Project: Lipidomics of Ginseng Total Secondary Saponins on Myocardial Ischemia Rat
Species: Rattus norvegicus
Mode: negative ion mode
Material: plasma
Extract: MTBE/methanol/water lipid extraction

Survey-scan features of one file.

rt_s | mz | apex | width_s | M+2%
504 | 988.591 | 7.9e3 | 5 | -
504 | 614.269 | 5.7e3 | 6 | -
504 | 1067.631 | 4.9e3 | 6 | -
504 | 1045.686 | 3.3e3 | 3 | -
505 | 957.633 | 8.5e3 | 4 | -
505 | 608.252 | 7.9e3 | 8 | -
505 | 541.290 | 7.8e3 | 6 | -
505 | 592.323 | 6.3e3 | 6 | -
505 | 979.579 | 5.5e3 | 4 | -
505 | 987.643 | 5.5e3 | 8 | -
505 | 563.272 | 4.6e3 | 7 | -
505 | 658.357 | 4.3e3 | 5 | -
505 | 1018.709 | 4.1e3 | 4 | -
505 | 576.261 | 2.2e3 | 8 | -
506 | 599.321 | 4.4e3 | 7 | -
506 | 540.322 | 1.8e3 | 8 | -
507 | 684.350 | 4.3e3 | 7 | -
512 | 436.284 | 6.1e3 | 7 | -
513 | 684.305 | 6.4e3 | 5 | -
513 | 639.324 | 4.1e3 | 4 | -
513 | 848.549 | 2.2e3 | 10 | -
514 | 1063.698 | 8.0e3 | 4 | -
514 | 690.322 | 4.7e3 | 7 | -
514 | 544.319 | 2.3e3 | 5 | -
515 | 660.350 | 9.2e3 | 5 | -
516 | 676.345 | 3.2e3 | 10 | -
517 | 466.295 | 2.2e3 | 7 | -
518 | 667.308 | 4.0e3 | 7 | -
519 | 569.358 | 6.2e3 | 7 | -
520 | 550.352 | 8.6e3 | 8 | -
523 | 653.302 | 4.6e3 | 5 | -
523 | 608.345 | 1.8e3 | 13 | -
524 | 664.345 | 8.2e3 | 7 | -
530 | 853.578 | 1.3e4 | 16 | -
530 | 827.563 | 5.2e3 | 18 | -
530 | 766.308 | 4.2e3 | 9 | -
530 | 828.555 | 3.9e3 | 12 | -
530 | 976.592 | 3.0e3 | 5 | -
531 | 652.324 | 1.0e4 | 9 | -
531 | 791.491 | 7.4e3 | 13 | -
531 | 949.672 | 3.4e3 | 36 | -
531 | 628.318 | 2.8e3 | 5 | -
531 | 569.283 | 1.6e3 | 5 | -
531 | 642.378 | 1.6e3 | 5 | -
531 | 571.472 | 1.3e3 | 7 | -
532 | 638.356 | 9.4e3 | 7 | -
532 | 1108.718 | 8.5e3 | 5 | -
532 | 614.368 | 6.5e3 | 5 | -
532 | 568.468 | 4.9e3 | 6 | -
532 | 568.453 | 4.5e3 | 6 | -
532 | 568.461 | 4.5e3 | 7 | -
532 | 569.386 | 4.0e3 | 7 | -
532 | 568.262 | 3.6e3 | 7 | -
532 | 568.492 | 3.6e3 | 6 | -
532 | 569.393 | 3.5e3 | 6 | -
532 | 568.235 | 3.3e3 | 6 | -
532 | 569.401 | 2.8e3 | 4 | -
532 | 569.414 | 2.3e3 | 5 | -
532 | 568.107 | 1.8e3 | 4 | -
532 | 568.122 | 1.6e3 | 6 | -
532 | 569.485 | 1.5e3 | 5 | -
532 | 568.082 | 1.5e3 | 4 | -
532 | 569.433 | 1.5e3 | 5 | -
532 | 567.966 | 1.2e3 | 4 | -
532 | 567.596 | 9.9e2 | 5 | -
533 | 653.340 | 1.1e4 | 11 | -
533 | 749.430 | 4.2e3 | 6 | -
533 | 714.384 | 2.9e3 | 5 | -
533 | 568.660 | 2.9e3 | 5 | -
533 | 862.566 | 2.3e3 | 7 | -
533 | 569.407 | 2.2e3 | 7 | -
533 | 568.651 | 1.8e3 | 5 | -
533 | 568.576 | 1.6e3 | 7 | -
533 | 569.429 | 1.6e3 | 5 | -
533 | 568.087 | 1.4e3 | 5 | -
533 | 568.005 | 1.3e3 | 5 | -
533 | 569.173 | 1.2e3 | 5 | -
533 | 569.070 | 1.0e3 | 7 | -
535 | 826.559 | 1.1e4 | 16 | -
535 | 715.471 | 7.6e3 | 17 | -
535 | 626.321 | 7.2e3 | 14 | -
535 | 585.330 | 1.2e3 | 11 | -
536 | 578.383 | 4.6e3 | 5 | -
536 | 904.574 | 3.3e3 | 4 | -
537 | 581.366 | 6.2e3 | 7 | -
537 | 627.409 | 4.0e3 | 17 | -
537 | 694.310 | 2.3e3 | 9 | -
538 | 642.363 | 7.1e3 | 8 | -
538 | 618.377 | 2.7e3 | 4 | -
539 | 480.303 | 5.9e3 | 4 | -
539 | 772.325 | 2.7e3 | 13 | -
540 | 1004.678 | 6.2e3 | 8 | -
542 | 652.323 | 1.0e4 | 10 | -
542 | 620.323 | 6.8e3 | 10 | -
542 | 607.373 | 4.9e3 | 11 | -
543 | 748.426 | 1.4e4 | 6 | -
543 | 567.923 | 3.9e3 | 6 | -
543 | 568.640 | 3.8e3 | 6 | -
543 | 568.772 | 3.7e3 | 4 | -
544 | 594.378 | 1.3e4 | 9 | -
